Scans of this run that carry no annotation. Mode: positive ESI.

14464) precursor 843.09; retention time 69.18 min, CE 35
large [above 30% of base peak]: 561.2246,500.2325

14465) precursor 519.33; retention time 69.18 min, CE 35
medium [5-30%]: 491.1829,473.2557,468.4034,455.1694,419.7388,357.4315 | large [above 30% of base peak]: 501.1158,483.9760,415.0978,253.2062,223.2654

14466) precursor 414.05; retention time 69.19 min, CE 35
medium [5-30%]: 383.2090,377.3679,368.2642,367.3408,365.3730,355.3451,354.6983,353.1736,340.1041,339.3145,327.3799,311.2446,301.1230,300.1110,297.1556,296.1033,283.2281,280.8837,271.0540,269.2113,268.3195,255.2731,251.2701 | large [above 30% of base peak]: 396.1360,395.2755,325.3844,324.1012,294.1539

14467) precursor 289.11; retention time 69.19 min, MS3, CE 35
medium [5-30%]: 214.8145,179.3951,174.9996,145.0140 | large [above 30% of base peak]: 279.3276,271.1005,253.1514,231.1308,147.0162

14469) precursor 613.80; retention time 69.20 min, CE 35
medium [5-30%]: 522.7816,479.3065,319.0267,197.2002 | large [above 30% of base peak]: 596.4166,595.2762,527.9809,433.3901,400.6960,308.8117,223.0350

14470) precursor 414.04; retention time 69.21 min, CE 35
medium [5-30%]: 404.9884,396.1259,383.1479,378.1383,372.8255,368.3426,351.2546,342.2497,327.3212,325.3304,313.3557,299.2174,297.1993,294.0388,291.2991,283.2966,282.0961,279.1367,263.2535,256.1613,249.2168,241.1901,236.2259,234.0494,157.1321 | large [above 30% of base peak]: 395.3283,324.0628,255.2705

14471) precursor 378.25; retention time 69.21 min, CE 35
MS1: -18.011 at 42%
medium [5-30%]: 332.1516,316.2688,295.1443,291.0846,269.3315,240.9627,235.0825,210.8394,189.1247,183.0752,171.2227,136.9283,125.0965,109.0982 | large [above 30% of base peak]: 361.1634,360.0422,351.7992,348.1244,342.8521,329.0475,315.1918,297.0447,289.0565,288.1356,286.9156,217.0388,214.9967,151.0952

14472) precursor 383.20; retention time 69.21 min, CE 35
small [below 5%]: 341.8840,223.0349,210.9152,182.1252 | medium [5-30%]: 355.1974,347.2680,346.0837,329.3190,293.1351,284.9146,281.1421,277.2077,270.9681,263.2327,255.2988,241.0916,239.2999,184.9752,179.1313,136.0355 | large [above 30% of base peak]: 365.2382,337.1168

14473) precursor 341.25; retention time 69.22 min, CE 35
small [below 5%]: 253.2150,247.1774,203.2557,196.9230,175.1483,172.9437,163.2025,157.1639,155.0821,149.1040,125.1538 | large [above 30% of base peak]: 323.2599

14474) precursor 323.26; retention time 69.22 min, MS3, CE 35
medium [5-30%]: 295.1983,285.1949,267.2684,261.1940,249.4427,245.3544,241.1046,237.1939,227.3089,225.0359,221.1208,211.3265,197.1445,195.1146,189.2665,169.1597,149.0317,147.1548,123.1882,119.1155,108.8440,94.8454 | large [above 30% of base peak]: 305.3776,303.2236,291.1031,247.4830,217.2381,205.2212

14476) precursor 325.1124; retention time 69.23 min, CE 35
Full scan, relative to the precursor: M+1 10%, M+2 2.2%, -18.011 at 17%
small [below 5%]: 279.2252,267.3370,265.3229,246.9522,234.9201,229.1239,216.9254,168.9448 | medium [5-30%]: 288.2872,258.9062,252.8508,212.1394,162.9337 | large [above 30% of base peak]: 307.0831,288.9848,271.0479,269.2383,268.1725

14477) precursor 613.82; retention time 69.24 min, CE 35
medium [5-30%]: 596.5687,595.1929,568.3837,537.1405,507.5269,499.9582,472.4569,451.3304,442.3883,434.2874,392.4353,358.3031,252.0799,243.9601,232.2001,221.0688 | large [above 30% of base peak]: 577.3224,569.5064,553.4095,543.2675,523.0612,433.0682,429.0856,397.4815,384.1962

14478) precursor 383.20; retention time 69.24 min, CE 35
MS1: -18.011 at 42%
small [below 5%]: 374.2525,361.9883,355.2180,345.9997,341.8174,324.7516,323.2509,277.2857,269.1356,263.2927,257.0477,255.0432,216.8061,138.9455 | medium [5-30%]: 364.1803,347.2661,309.2362,295.0459,282.9553,253.3150 | large [above 30% of base peak]: 365.2080,337.1649,293.1346

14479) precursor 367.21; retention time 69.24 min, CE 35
small [below 5%]: 322.9326,307.2830,295.2959,278.9336,267.2200,265.1700,264.1775,253.0526,221.9260,203.1347,194.2069,173.1138 | medium [5-30%]: 336.9052,237.1025 | large [above 30% of base peak]: 348.9569,331.1597

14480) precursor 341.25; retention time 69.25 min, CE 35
small [below 5%]: 319.6644,311.1955,305.2974,295.0691,257.1771,233.8845,185.1959,174.9111,166.9199,162.8488,159.1746,106.8451 | medium [5-30%]: 298.1162,253.1237,239.0186 | large [above 30% of base peak]: 323.3479

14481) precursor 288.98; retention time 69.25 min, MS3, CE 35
medium [5-30%]: 253.1173,246.8706,161.3264,152.9040,145.1002 | large [above 30% of base peak]: 271.2481,245.0767,189.1660

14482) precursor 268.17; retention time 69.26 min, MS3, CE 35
medium [5-30%]: 252.2674,241.8022,80.9182 | large [above 30% of base peak]: 212.0979

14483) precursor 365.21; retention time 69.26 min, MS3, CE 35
small [below 5%]: 311.3922,301.4904,277.3822,275.2666,257.1990,249.3342,213.1310 | medium [5-30%]: 337.3929,329.1635,319.2564,293.2247,291.3771,281.1294,239.1917,225.1563,222.9961 | large [above 30% of base peak]: 347.3261

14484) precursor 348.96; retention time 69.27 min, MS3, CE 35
medium [5-30%]: 304.9525,225.1294 | large [above 30% of base peak]: 331.3937,306.0333,285.3204,241.0900

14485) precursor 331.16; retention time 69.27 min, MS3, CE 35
medium [5-30%]: 162.9662 | large [above 30% of base peak]: 313.2637

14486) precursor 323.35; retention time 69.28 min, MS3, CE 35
small [below 5%]: 306.3400,293.3188,235.1039,189.0244,149.2447,122.8916 | medium [5-30%]: 291.1548,287.1536,281.1797,280.1025,277.4924,263.2732,257.3423,253.4278,247.1660,222.2386,197.2341,187.1763,176.9795,163.2015,147.1297,143.0419,136.9683,120.7464,107.0799 | large [above 30% of base peak]: 305.2147,205.3577,183.0740

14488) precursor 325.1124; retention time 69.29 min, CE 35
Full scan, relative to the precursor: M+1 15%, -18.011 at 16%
small [below 5%]: 247.2174,229.0404,217.0294,212.0148,211.0471,209.1895,144.9371,127.0224 | medium [5-30%]: 307.0746,271.0907,253.0550,162.8703 | large [above 30% of base peak]: 288.7822,269.2481,268.1379

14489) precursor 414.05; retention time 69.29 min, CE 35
medium [5-30%]: 396.2700,377.3235,368.3173,354.4371,353.2748,339.9601,327.2670,326.3355,320.3139,313.1236,311.2044,306.1965,301.1513,294.0834,291.1713,287.2587,283.2440,282.2042,269.1196,265.0550,262.1411,257.2210,255.0471,241.2266,189.0380,143.1815 | large [above 30% of base peak]: 395.3016,323.9508

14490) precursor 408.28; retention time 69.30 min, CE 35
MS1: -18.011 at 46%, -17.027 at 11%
small [below 5%]: 380.1696,375.8806,372.9756,286.9254,278.1324,263.0830,215.0348,213.0562,185.1659,123.0571 | medium [5-30%]: 391.1564,378.2876,366.2386,363.1773,362.3477,359.2264,355.2076,318.1772,316.9744,291.0929,265.2081,261.1691 | large [above 30% of base peak]: 390.1789

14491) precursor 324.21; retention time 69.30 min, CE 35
small [below 5%]: 306.2614,212.1058 | large [above 30% of base peak]: 268.1496

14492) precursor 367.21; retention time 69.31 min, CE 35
small [below 5%]: 358.2123,322.0173,303.0667,279.1483,276.7513,267.0179,258.9851,239.1943,208.0654,186.9752 | medium [5-30%]: 320.9974 | large [above 30% of base peak]: 349.0135,331.0727

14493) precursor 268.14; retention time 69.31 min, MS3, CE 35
medium [5-30%]: 252.2634,213.1604 | large [above 30% of base peak]: 212.1312

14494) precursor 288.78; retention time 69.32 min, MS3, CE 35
large [above 30% of base peak]: 271.5391,228.9129,185.0586,66.5505

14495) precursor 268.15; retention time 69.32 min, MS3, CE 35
medium [5-30%]: 252.2099 | large [above 30% of base peak]: 212.1363

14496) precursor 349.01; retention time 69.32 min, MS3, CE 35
medium [5-30%]: 319.1875,197.0250 | large [above 30% of base peak]: 330.3572,291.9156,223.1395

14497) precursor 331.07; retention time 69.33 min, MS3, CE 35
medium [5-30%]: 303.0345,285.1386,271.2266,145.3468 | large [above 30% of base peak]: 313.2475

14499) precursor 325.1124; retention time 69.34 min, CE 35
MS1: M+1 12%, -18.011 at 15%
small [below 5%]: 253.0283,247.0319,216.8964,212.2262,144.9510,126.9704 | medium [5-30%]: 307.1068,271.0450,259.0143,162.8465 | large [above 30% of base peak]: 288.8212,269.2363,268.1387

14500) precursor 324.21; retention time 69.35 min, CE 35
small [below 5%]: 306.1524,252.9095 | large [above 30% of base peak]: 268.2141

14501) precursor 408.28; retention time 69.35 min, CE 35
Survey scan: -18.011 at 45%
medium [5-30%]: 393.7536,376.0611,373.3120,367.0592,363.2465,360.0678,359.3710,353.8604,349.0972,340.6667,324.1163,320.1553,319.0379,309.2246,305.8618,286.8336,285.3496,255.9101,251.2012,242.2580,228.9416,214.2260,212.1020,199.2494 | large [above 30% of base peak]: 391.1559,390.3256,364.4117,362.3636

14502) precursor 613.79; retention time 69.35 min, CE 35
medium [5-30%]: 597.4946,585.4600,467.0256,459.9619,424.0603,409.1235,337.7219 | large [above 30% of base peak]: 596.6863,595.1611,568.6234,555.4457,540.1786,529.4937,492.1856,449.3076,362.1388,235.8452

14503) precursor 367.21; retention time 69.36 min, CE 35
small [below 5%]: 350.1224,343.3647,320.8958,303.1435,279.0650,253.1479,239.1253,205.0667 | medium [5-30%]: 307.2400 | large [above 30% of base peak]: 348.9951,331.0654

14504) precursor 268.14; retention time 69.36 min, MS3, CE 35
medium [5-30%]: 252.2905,149.1404 | large [above 30% of base peak]: 212.0502

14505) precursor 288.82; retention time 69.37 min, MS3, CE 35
large [above 30% of base peak]: 205.2214

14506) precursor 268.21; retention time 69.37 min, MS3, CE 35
medium [5-30%]: 252.1194 | large [above 30% of base peak]: 212.1229

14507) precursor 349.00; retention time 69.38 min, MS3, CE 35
medium [5-30%]: 273.3289,210.1085 | large [above 30% of base peak]: 331.5839,321.3330,293.1076,278.0918,229.2736,197.0262

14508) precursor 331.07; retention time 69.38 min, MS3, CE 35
medium [5-30%]: 231.2523,209.1804,203.0094,187.1605,120.8223 | large [above 30% of base peak]: 313.3700

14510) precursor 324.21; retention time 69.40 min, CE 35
small [below 5%]: 305.6823 | large [above 30% of base peak]: 268.2695

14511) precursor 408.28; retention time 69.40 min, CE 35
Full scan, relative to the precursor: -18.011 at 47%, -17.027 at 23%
small [below 5%]: 376.2916,366.3009,348.1374,340.9090,333.7317,289.0955 | medium [5-30%]: 398.6516,393.2598,391.3911,380.0832,378.4424,374.0978,363.3096,359.3450,358.4263,349.1426,337.3841,332.6817,320.2025,314.0166,309.1747,293.2232,257.1041,238.2759,236.1493 | large [above 30% of base peak]: 390.3235,362.2188,291.1795

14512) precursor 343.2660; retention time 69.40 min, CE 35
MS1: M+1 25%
small [below 5%]: 326.2516,253.2245 | medium [5-30%]: 307.2014 | large [above 30% of base peak]: 325.2585

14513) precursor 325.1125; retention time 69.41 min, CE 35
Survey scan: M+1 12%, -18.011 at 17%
small [below 5%]: 309.1121,307.1685,298.3548,291.2271,284.8849,280.0434,260.2220,236.1402,230.0798,213.2148,206.0939,200.0146,166.9710,155.0665,145.1108 | medium [5-30%]: 288.7546,271.9983,270.2997,268.0748,265.8448,232.9673,215.2568,163.9984,163.1031 | large [above 30% of base peak]: 308.1970,289.9746,269.1857

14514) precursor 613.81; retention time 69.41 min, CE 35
medium [5-30%]: 534.3394,396.1738 | large [above 30% of base peak]: 596.3013,572.1738,454.2568,447.4323,423.2768,330.9956

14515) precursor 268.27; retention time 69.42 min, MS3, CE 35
small [below 5%]: 252.3513,184.0823,180.5549 | large [above 30% of base peak]: 212.0719

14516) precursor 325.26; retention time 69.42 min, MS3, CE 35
small [below 5%]: 219.0842 | medium [5-30%]: 289.3013,279.1880,269.1228,237.4396,225.3843,211.3801,207.2069,203.0478,197.1855,195.2802,193.1548,187.1540,185.0053,171.0411,164.9240,158.7115,153.0608,150.8737,149.1277,137.0174,130.7682,129.0434,123.1595,121.1164,108.8895 | large [above 30% of base peak]: 307.3110,247.2090

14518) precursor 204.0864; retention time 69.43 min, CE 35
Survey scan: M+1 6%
small [below 5%]: 162.0188,144.8721,126.9901,96.9878 | medium [5-30%]: 156.0233,150.0427,143.9469,137.8765,125.9423,95.8894 | large [above 30% of base peak]: 186.0624,167.9605,113.8854

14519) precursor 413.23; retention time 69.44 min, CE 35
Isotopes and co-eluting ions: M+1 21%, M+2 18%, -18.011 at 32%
small [below 5%]: 369.0662,343.2747,339.1095,296.1551,271.0273,227.8515 | medium [5-30%]: 404.3586,383.4360,377.3404,353.1319,351.7495,341.1416,327.3212,325.3476,323.1126,319.2296,313.0716,311.2476,302.2101,299.2964,297.2930,291.2505,269.1384,255.3007,241.2759,227.1399,212.9043 | large [above 30% of base peak]: 395.2733

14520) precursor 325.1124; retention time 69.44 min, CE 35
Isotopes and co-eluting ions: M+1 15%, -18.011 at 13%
small [below 5%]: 310.1655,258.7444,240.1266,231.9610,226.1615,223.8733,218.0269,178.7957,172.0048,169.8598,153.0460 | medium [5-30%]: 317.7730,317.0756,309.1694,298.1616,280.1296,271.9243,270.1015,268.1156,259.8661,253.2305,232.9980,215.1371,200.0154,183.9387 | large [above 30% of base peak]: 308.1520,289.7960,269.1220

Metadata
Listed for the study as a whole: food metagenome, blank sample
Mass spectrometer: LTQ-FT (Thermo Fisher Scientific)
Sample: organism: food metagenome; food: Honey
Project: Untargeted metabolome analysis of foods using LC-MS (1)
